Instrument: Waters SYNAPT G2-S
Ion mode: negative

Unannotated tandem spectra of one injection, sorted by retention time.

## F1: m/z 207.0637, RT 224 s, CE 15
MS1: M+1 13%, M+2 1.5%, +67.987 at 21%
[
78.8734 [30]
117.9347 [16]
126.9958 [14]
128.9964 [19]
129.9935 [14]
134.0612 [44]
161.0579 [100]
163.0726 [14]
191.9866 [26]
200.0722 [17]
]

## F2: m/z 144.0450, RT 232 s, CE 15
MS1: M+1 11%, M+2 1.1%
[
126.0319 [31]
144.0469 [100]
]

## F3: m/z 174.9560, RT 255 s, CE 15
[
68.8973 [46]
112.1653 [31]
118.9667 [100]
134.0648 [78]
]

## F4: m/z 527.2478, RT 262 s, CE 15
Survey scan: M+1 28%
[
319.1905 [100]
320.1945 [23]
527.2488 [4]
]

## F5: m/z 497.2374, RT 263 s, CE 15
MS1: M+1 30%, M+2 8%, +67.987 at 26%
[
85.0297 [3]
321.2065 [100]
322.2092 [19]
497.2365 [11]
]

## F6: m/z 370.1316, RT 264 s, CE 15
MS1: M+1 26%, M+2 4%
[
79.9564 [4]
95.0158 [3]
101.0732 [2]
124.0080 [7]
125.0106 [3]
135.0451 [2]
145.0315 [3]
148.8988 [2]
149.0240 [3]
149.0591 [3]
150.9976 [3]
160.0481 [3]
195.0836 [5]
197.9012 [2]
218.8511 [4]
220.0649 [58]
221.0735 [3]
237.1244 [3]
253.1084 [3]
258.0043 [2]
259.0926 [3]
274.0849 [3]
289.1208 [3]
292.0910 [2]
300.1211 [3]
328.1289 [2]
339.4212 [2]
370.1321 [100]
]

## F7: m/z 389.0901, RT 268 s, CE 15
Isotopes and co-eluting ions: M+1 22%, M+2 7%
[
110.0328 [9]
151.1132 [9]
152.0515 [19]
165.0182 [12]
166.0271 [10]
167.0342 [15]
169.1224 [10]
180.0442 [11]
181.0539 [10]
195.0663 [24]
196.0385 [14]
201.0973 [16]
212.0149 [9]
213.1497 [11]
223.0414 [8]
229.9913 [15]
235.0941 [10]
270.1536 [8]
295.1101 [10]
305.8225 [9]
307.7889 [15]
311.1165 [8]
313.1094 [13]
315.0485 [11]
320.1554 [9]
341.7120 [10]
384.2675 [8]
389.0900 [100]
]

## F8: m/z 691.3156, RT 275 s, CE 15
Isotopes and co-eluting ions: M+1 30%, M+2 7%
[
345.1546 [100]
346.1577 [15]
]

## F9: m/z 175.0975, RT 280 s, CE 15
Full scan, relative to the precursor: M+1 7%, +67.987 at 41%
[
113.0003 [68]
130.9693 [60]
133.9220 [100]
158.0217 [96]
163.9239 [88]
175.0943 [84]
]

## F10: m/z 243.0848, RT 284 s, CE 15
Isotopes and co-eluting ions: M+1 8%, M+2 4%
[
89.0388 [62]
130.9639 [58]
140.0427 [44]
151.8973 [38]
151.9136 [38]
156.8918 [44]
164.8954 [36]
186.0671 [32]
199.1355 [36]
208.8699 [100]
225.8696 [44]
]

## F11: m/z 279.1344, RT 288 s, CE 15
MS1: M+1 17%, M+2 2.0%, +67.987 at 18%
[
80.0504 [25]
108.0455 [100]
128.0718 [22]
129.0736 [17]
147.9017 [6]
152.1080 [12]
160.0411 [8]
163.1132 [9]
183.8059 [7]
184.0152 [6]
187.0358 [10]
212.0770 [12]
225.8728 [7]
232.9164 [6]
237.1220 [42]
243.8420 [9]
279.1349 [8]
]

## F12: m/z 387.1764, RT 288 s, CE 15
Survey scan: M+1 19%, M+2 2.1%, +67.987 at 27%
[
167.0354 [4]
180.0425 [12]
181.0489 [3]
218.0957 [4]
233.0811 [4]
235.0977 [9]
275.2019 [4]
319.1905 [100]
320.1956 [18]
387.1776 [13]
]

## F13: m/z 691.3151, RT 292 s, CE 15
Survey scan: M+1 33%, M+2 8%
[
345.1545 [100]
346.1581 [17]
]

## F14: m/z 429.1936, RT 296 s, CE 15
[
105.0680 [5]
113.0272 [10]
123.0051 [8]
123.0846 [5]
148.9869 [9]
165.0565 [4]
172.9593 [5]
179.1430 [9]
221.0753 [6]
229.1461 [6]
230.0193 [6]
233.0471 [6]
233.1106 [5]
249.0803 [4]
249.1071 [4]
253.0521 [4]
257.1758 [10]
282.0973 [5]
320.2607 [6]
339.1701 [6]
339.8830 [9]
345.1547 [4]
345.7887 [4]
353.9381 [5]
360.9066 [4]
384.6631 [5]
385.1078 [6]
429.1979 [100]
]

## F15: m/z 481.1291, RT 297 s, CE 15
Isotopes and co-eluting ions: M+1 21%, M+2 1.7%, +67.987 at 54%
[
104.9112 [39]
141.1301 [38]
165.9031 [41]
169.9513 [34]
191.9029 [41]
193.1240 [38]
215.0707 [50]
217.0808 [48]
227.0687 [52]
234.8608 [47]
235.1197 [36]
239.0932 [42]
242.8669 [39]
265.1066 [33]
296.0715 [38]
300.8570 [67]
301.6803 [38]
305.1003 [47]
311.1719 [64]
336.4057 [55]
345.1552 [80]
347.1211 [45]
347.1718 [100]
348.1785 [39]
367.0211 [62]
413.1344 [34]
413.1485 [75]
413.2201 [34]
]

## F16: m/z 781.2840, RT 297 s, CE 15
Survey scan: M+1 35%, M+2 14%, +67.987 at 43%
[
113.1490 [19]
114.9439 [31]
122.9136 [20]
173.9937 [19]
237.1466 [22]
291.0717 [20]
304.9114 [41]
336.2938 [64]
345.1539 [25]
351.9985 [23]
424.0460 [35]
429.2127 [36]
437.2541 [19]
464.8222 [100]
485.1765 [41]
522.6213 [25]
555.8792 [30]
559.1477 [27]
567.8390 [27]
583.0208 [43]
616.4939 [19]
666.1282 [36]
696.2307 [35]
701.2123 [35]
713.3014 [26]
725.2372 [28]
736.1756 [53]
739.1864 [33]
]

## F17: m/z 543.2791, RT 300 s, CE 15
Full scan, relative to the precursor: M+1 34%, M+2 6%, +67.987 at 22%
[
147.0850 [4]
151.9240 [3]
157.0153 [4]
235.0908 [3]
248.0559 [5]
263.0271 [5]
275.2039 [3]
276.2033 [5]
296.9832 [3]
304.1163 [3]
310.8319 [3]
323.0620 [3]
351.0898 [5]
366.1710 [3]
368.1281 [3]
410.1284 [4]
417.1934 [3]
427.1982 [3]
429.8376 [3]
430.1108 [3]
438.2657 [3]
463.0461 [5]
466.0522 [4]
499.4988 [6]
501.0928 [4]
526.2720 [7]
528.0564 [6]
543.2780 [100]
]

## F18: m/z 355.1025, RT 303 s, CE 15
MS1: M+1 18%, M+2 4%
[
71.0141 [4]
96.9579 [5]
96.9616 [3]
119.0511 [4]
120.0548 [7]
131.8981 [3]
135.0808 [75]
147.0426 [5]
151.9230 [5]
158.0356 [5]
173.0549 [3]
179.0712 [100]
180.0753 [7]
181.0772 [6]
184.0787 [4]
211.1341 [6]
214.9372 [4]
240.8752 [3]
247.0618 [4]
247.8627 [3]
258.1694 [3]
271.1534 [4]
312.0897 [4]
]

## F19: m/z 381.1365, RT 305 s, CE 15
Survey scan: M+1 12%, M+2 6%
[
94.0287 [7]
96.9611 [12]
136.9222 [7]
137.0246 [6]
153.0000 [6]
170.9363 [7]
180.8988 [8]
184.0401 [12]
185.1191 [9]
193.0402 [12]
201.0504 [7]
206.0916 [16]
207.0322 [10]
208.1081 [8]
222.8896 [8]
245.1541 [17]
245.8607 [8]
247.0981 [39]
250.8384 [15]
269.1559 [9]
271.1710 [23]
301.1133 [18]
301.2193 [7]
303.1226 [11]
314.1950 [14]
323.1858 [10]
339.1820 [9]
381.1353 [100]
]

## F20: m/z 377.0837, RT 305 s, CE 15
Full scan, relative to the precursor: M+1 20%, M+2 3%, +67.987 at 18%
[
69.0349 [28]
86.9754 [63]
91.0532 [28]
91.0571 [26]
98.0614 [22]
130.9642 [100]
130.9675 [50]
133.0663 [46]
134.0384 [72]
135.0806 [45]
146.9614 [78]
150.9690 [25]
158.1184 [27]
173.1181 [33]
174.9562 [51]
176.9489 [26]
187.0757 [22]
194.9027 [62]
198.9025 [26]
200.1381 [88]
203.8263 [29]
245.0457 [46]
246.8887 [25]
249.0967 [27]
262.1107 [40]
278.0686 [22]
286.8388 [40]
333.0939 [36]
]

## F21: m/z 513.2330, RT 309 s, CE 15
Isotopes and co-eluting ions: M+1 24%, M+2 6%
[
113.0262 [92]
114.9481 [64]
130.9657 [89]
140.0057 [55]
149.8982 [87]
150.9190 [85]
151.9140 [49]
151.9211 [58]
176.9269 [75]
240.1049 [43]
256.0978 [51]
259.8844 [58]
270.1136 [58]
278.9819 [58]
299.0194 [45]
305.1768 [100]
309.8346 [47]
314.1826 [49]
315.0814 [87]
321.1625 [53]
326.1025 [83]
338.7691 [92]
353.1901 [58]
397.1890 [92]
400.9346 [58]
407.0483 [72]
433.0987 [45]
470.0531 [81]
]

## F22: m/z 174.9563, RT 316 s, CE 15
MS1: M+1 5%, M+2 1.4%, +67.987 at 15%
[
130.9667 [100]
]

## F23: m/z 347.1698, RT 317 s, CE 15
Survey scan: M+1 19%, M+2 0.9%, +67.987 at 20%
[
124.0102 [44]
135.0068 [52]
135.0496 [78]
137.0621 [22]
137.0986 [57]
148.9576 [35]
151.1080 [25]
152.9022 [25]
165.0509 [24]
181.1273 [57]
205.0858 [30]
209.0428 [33]
210.8547 [35]
214.0625 [24]
217.0502 [29]
217.1188 [32]
219.0647 [29]
221.0786 [38]
222.1184 [54]
227.0707 [30]
243.0611 [41]
269.0338 [33]
271.0902 [30]
282.8028 [24]
286.8432 [30]
347.1732 [100]
]

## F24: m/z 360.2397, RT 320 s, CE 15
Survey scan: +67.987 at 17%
[
59.0149 [21]
113.0260 [34]
118.9288 [16]
124.0171 [37]
130.9648 [47]
137.0954 [16]
156.9544 [34]
158.9787 [45]
162.0601 [31]
167.0214 [39]
185.0591 [39]
185.1199 [19]
189.0610 [22]
198.9988 [70]
207.8434 [17]
209.0568 [18]
227.8441 [16]
230.1265 [25]
231.8261 [16]
235.8801 [25]
240.1227 [21]
248.1055 [20]
275.9224 [23]
295.8129 [20]
301.0323 [25]
317.0179 [21]
342.9631 [19]
360.2410 [100]
]

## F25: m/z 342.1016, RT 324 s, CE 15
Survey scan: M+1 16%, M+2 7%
[
79.9575 [4]
135.0456 [19]
160.0757 [8]
163.0350 [7]
175.0275 [6]
178.0630 [4]
192.0722 [4]
198.0758 [5]
217.8312 [6]
255.0250 [4]
255.0315 [3]
262.1451 [100]
262.2000 [5]
263.1481 [34]
274.1784 [4]
275.1273 [4]
296.0497 [5]
337.8463 [5]
342.1016 [49]
]

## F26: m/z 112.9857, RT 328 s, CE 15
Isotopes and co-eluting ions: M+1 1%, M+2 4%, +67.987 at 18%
[
99.9231 [100]
99.9285 [56]
]

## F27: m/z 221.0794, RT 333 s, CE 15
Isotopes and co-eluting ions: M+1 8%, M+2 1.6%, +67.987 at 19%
[
110.0365 [69]
111.0439 [48]
153.0936 [88]
175.0794 [31]
221.0768 [100]
]

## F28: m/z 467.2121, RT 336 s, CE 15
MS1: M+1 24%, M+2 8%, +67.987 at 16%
[
106.9813 [35]
142.9665 [22]
146.0675 [58]
161.0257 [65]
163.0795 [32]
168.9837 [24]
187.0052 [24]
221.0811 [22]
233.0136 [33]
238.1853 [27]
248.0832 [36]
258.9776 [29]
263.1046 [45]
270.8645 [27]
276.0589 [53]
319.8404 [63]
331.1216 [34]
334.0478 [31]
336.0072 [41]
363.0860 [53]
399.1609 [35]
400.1398 [25]
400.1682 [35]
409.1417 [23]
409.8672 [28]
422.1061 [35]
423.2744 [40]
467.2158 [100]
]

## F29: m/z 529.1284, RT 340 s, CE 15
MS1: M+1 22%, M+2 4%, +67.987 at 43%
[
149.0611 [14]
189.0537 [4]
218.1319 [4]
285.1126 [11]
461.1404 [100]
462.1429 [32]
463.1467 [3]
]

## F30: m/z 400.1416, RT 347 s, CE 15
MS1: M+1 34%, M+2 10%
[
122.0389 [3]
148.0524 [5]
181.1221 [4]
191.1057 [5]
219.1022 [100]
220.1060 [21]
226.1144 [4]
236.1293 [6]
241.9986 [4]
320.1855 [54]
321.1888 [13]
400.1397 [67]
]

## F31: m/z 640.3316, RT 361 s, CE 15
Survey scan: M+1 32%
[
85.0311 [34]
107.0488 [32]
116.9255 [32]
116.9302 [56]
117.9294 [52]
126.9484 [45]
145.9346 [69]
182.0371 [30]
195.9480 [32]
198.9580 [31]
271.0543 [33]
413.2110 [30]
418.1473 [41]
464.2946 [30]
517.2072 [51]
518.2038 [42]
541.2569 [51]
542.2639 [72]
542.2794 [32]
556.1575 [36]
564.1608 [36]
577.1738 [59]
594.1654 [33]
594.1769 [100]
595.1697 [56]
595.2021 [81]
597.1848 [38]
604.9666 [50]
]

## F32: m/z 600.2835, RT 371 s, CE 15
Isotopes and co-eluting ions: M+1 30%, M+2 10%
[
96.9601 [7]
410.0919 [1]
600.2839 [100]
]

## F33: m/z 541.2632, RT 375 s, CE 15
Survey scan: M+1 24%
[
85.0286 [1]
113.0242 [2]
275.2008 [2]
334.2111 [1]
335.2212 [3]
336.2234 [1]
365.2292 [1]
510.2406 [1]
511.2476 [1]
541.2631 [100]
]

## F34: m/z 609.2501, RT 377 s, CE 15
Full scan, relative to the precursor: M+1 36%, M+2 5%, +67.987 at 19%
[
150.0158 [25]
228.9347 [24]
231.0309 [47]
235.0914 [33]
235.0987 [27]
244.1526 [20]
283.1678 [29]
319.1459 [37]
333.0193 [34]
336.2277 [26]
387.1381 [27]
421.0580 [21]
422.8283 [20]
473.1068 [47]
474.1763 [25]
495.0842 [22]
531.2206 [26]
541.2629 [100]
542.2699 [32]
544.2072 [25]
546.2881 [20]
562.3516 [21]
563.2436 [88]
564.3129 [23]
565.2066 [23]
565.2557 [26]
567.7445 [21]
609.2531 [22]
]

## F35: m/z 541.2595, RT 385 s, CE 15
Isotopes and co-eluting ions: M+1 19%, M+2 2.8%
[
99.0086 [14]
113.0252 [33]
117.0224 [17]
151.0621 [15]
179.0739 [20]
198.9308 [15]
221.1428 [20]
282.1305 [14]
301.1833 [34]
305.1311 [37]
323.1631 [12]
344.1887 [21]
353.1203 [17]
363.1434 [17]
364.2159 [13]
365.2306 [26]
367.1224 [26]
392.7750 [22]
407.1727 [12]
407.2801 [23]
426.0301 [16]
444.2756 [18]
493.7835 [15]
497.1233 [15]
497.2728 [25]
500.1631 [16]
541.2529 [44]
541.2656 [100]
]

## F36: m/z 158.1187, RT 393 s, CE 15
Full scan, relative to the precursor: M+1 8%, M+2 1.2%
[
141.8907 [100]
]

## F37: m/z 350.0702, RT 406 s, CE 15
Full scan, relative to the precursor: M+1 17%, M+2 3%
[
79.9567 [5]
93.0321 [3]
96.9592 [5]
135.0444 [26]
135.0503 [5]
145.0300 [8]
149.0995 [5]
150.0349 [4]
151.1150 [9]
159.0444 [8]
162.0666 [4]
164.0473 [4]
187.0433 [11]
188.0421 [4]
189.0537 [3]
191.0710 [7]
222.1871 [5]
230.1207 [6]
246.0529 [4]
251.1657 [9]
270.1142 [28]
271.1176 [5]
272.1280 [29]
272.1326 [14]
273.1374 [6]
274.1445 [100]
279.0973 [5]
323.0229 [5]
]

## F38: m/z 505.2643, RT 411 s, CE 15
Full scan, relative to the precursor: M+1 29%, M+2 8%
[
71.0145 [12]
73.0311 [14]
85.0293 [25]
95.0161 [16]
113.0244 [28]
116.0116 [14]
149.0595 [18]
151.0741 [16]
157.0151 [16]
177.1307 [17]
234.0170 [14]
281.9439 [14]
289.1193 [14]
311.1634 [15]
311.2346 [16]
328.1600 [25]
329.2289 [24]
329.2369 [18]
342.7617 [21]
402.1472 [17]
437.1825 [33]
441.2462 [14]
459.6909 [19]
462.1768 [13]
462.2195 [18]
462.2937 [19]
469.1658 [20]
505.2628 [100]
]

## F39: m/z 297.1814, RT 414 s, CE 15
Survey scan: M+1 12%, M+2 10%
[
109.0275 [74]
115.0541 [16]
139.1141 [17]
146.0350 [17]
146.0389 [34]
148.0732 [18]
159.0434 [71]
159.0480 [63]
160.9762 [15]
161.0628 [19]
167.0487 [15]
168.0561 [14]
172.0553 [23]
174.0660 [14]
185.0607 [100]
185.1573 [14]
186.0682 [43]
197.8009 [19]
200.0806 [21]
211.0424 [24]
213.0535 [31]
228.0914 [14]
240.1664 [16]
242.0845 [20]
245.8258 [50]
252.1693 [43]
269.1176 [19]
271.1259 [13]
]

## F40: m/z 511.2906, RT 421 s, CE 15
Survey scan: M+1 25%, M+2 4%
[
85.0288 [2]
113.0237 [1]
334.2101 [1]
393.2626 [1]
435.5157 [1]
446.2937 [2]
465.2502 [1]
466.2529 [1]
493.2826 [1]
494.2821 [1]
511.2906 [100]
]

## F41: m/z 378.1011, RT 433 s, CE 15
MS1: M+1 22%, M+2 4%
[
113.0239 [3]
130.9678 [3]
159.0456 [15]
172.0500 [3]
185.0589 [4]
196.0763 [5]
263.2033 [5]
293.1611 [4]
298.1443 [100]
298.1754 [4]
299.1465 [24]
300.1523 [5]
358.2416 [3]
378.0983 [3]
]

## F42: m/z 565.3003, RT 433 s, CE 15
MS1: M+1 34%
[
95.0106 [27]
138.1474 [33]
192.9156 [24]
237.1502 [14]
241.1531 [17]
261.0902 [20]
280.2451 [23]
284.2165 [17]
297.2174 [16]
302.1334 [18]
338.7157 [24]
345.1375 [15]
363.1772 [22]
369.1769 [35]
386.2774 [14]
390.0282 [15]
391.2485 [17]
403.1932 [15]
439.2004 [19]
441.1766 [15]
447.2917 [15]
481.0669 [19]
499.1328 [37]
499.2840 [18]
500.1338 [62]
504.0183 [15]
510.0885 [24]
565.2991 [100]
]

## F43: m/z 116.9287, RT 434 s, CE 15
[
99.9242 [100]
100.0464 [27]
101.9235 [76]
116.9279 [44]
]

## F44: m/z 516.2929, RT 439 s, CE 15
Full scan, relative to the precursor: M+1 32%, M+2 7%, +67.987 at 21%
[
74.0253 [4]
112.9878 [3]
116.9326 [3]
222.1560 [4]
295.0851 [3]
329.2535 [4]
341.1678 [3]
403.3029 [8]
412.8785 [3]
446.2885 [8]
447.2449 [6]
447.2945 [100]
448.1664 [5]
448.2984 [52]
449.3000 [9]
471.2381 [6]
472.2458 [4]
]

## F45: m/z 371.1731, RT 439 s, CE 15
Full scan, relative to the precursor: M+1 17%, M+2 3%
[
96.9584 [53]
98.9556 [23]
113.0262 [81]
134.0385 [26]
145.9305 [43]
163.1099 [23]
189.0565 [24]
195.1416 [100]
195.1466 [21]
205.1201 [23]
212.2705 [16]
214.8137 [23]
222.1610 [23]
230.1584 [16]
273.1841 [22]
288.0662 [30]
302.1234 [20]
302.9858 [36]
303.1175 [43]
304.1664 [37]
305.1694 [19]
325.1997 [19]
326.8350 [20]
327.2547 [23]
356.1547 [20]
371.1682 [36]
]

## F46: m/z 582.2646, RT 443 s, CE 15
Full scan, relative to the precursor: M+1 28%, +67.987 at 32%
[
67.9066 [26]
112.9861 [23]
130.9662 [37]
151.1111 [23]
174.9584 [33]
249.2209 [18]
340.2576 [33]
356.0858 [51]
360.1350 [24]
369.1811 [25]
383.1301 [26]
404.2725 [21]
406.2640 [34]
408.2435 [22]
433.7805 [21]
446.2868 [61]
446.2980 [26]
464.3073 [31]
481.2293 [23]
484.2268 [38]
499.2839 [17]
513.1344 [52]
514.2732 [100]
514.3037 [17]
517.2380 [23]
517.9738 [18]
523.0455 [19]
538.3309 [21]
]

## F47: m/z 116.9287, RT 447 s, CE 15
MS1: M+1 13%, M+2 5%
[
99.9262 [83]
100.0436 [22]
116.9279 [100]
116.9326 [46]
]

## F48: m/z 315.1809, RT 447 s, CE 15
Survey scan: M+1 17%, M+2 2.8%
[
116.9277 [43]
136.0853 [43]
139.1126 [100]
139.1196 [17]
157.0996 [36]
181.9996 [36]
190.0876 [27]
195.0659 [21]
196.1682 [25]
202.8988 [48]
204.1029 [68]
226.8778 [33]
228.0132 [52]
232.9622 [21]
238.1000 [22]
247.2080 [74]
]

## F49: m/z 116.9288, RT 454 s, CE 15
[
83.9328 [75]
99.9261 [58]
100.9274 [35]
116.9290 [100]
]

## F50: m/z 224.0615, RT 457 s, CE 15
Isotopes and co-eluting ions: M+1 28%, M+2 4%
[
79.9564 [51]
96.9601 [100]
97.1252 [47]
98.9562 [98]
123.0710 [31]
156.0562 [51]
190.0011 [44]
]

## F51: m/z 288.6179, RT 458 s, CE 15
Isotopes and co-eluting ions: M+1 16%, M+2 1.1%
[
58.9804 [21]
79.9564 [43]
96.9614 [100]
100.9337 [17]
123.0104 [19]
126.0394 [41]
146.9072 [35]
154.8752 [45]
161.8333 [30]
208.8641 [24]
213.1775 [28]
216.0309 [23]
218.1266 [22]
223.1703 [20]
224.1736 [30]
233.0290 [41]
233.1519 [21]
248.7617 [22]
]
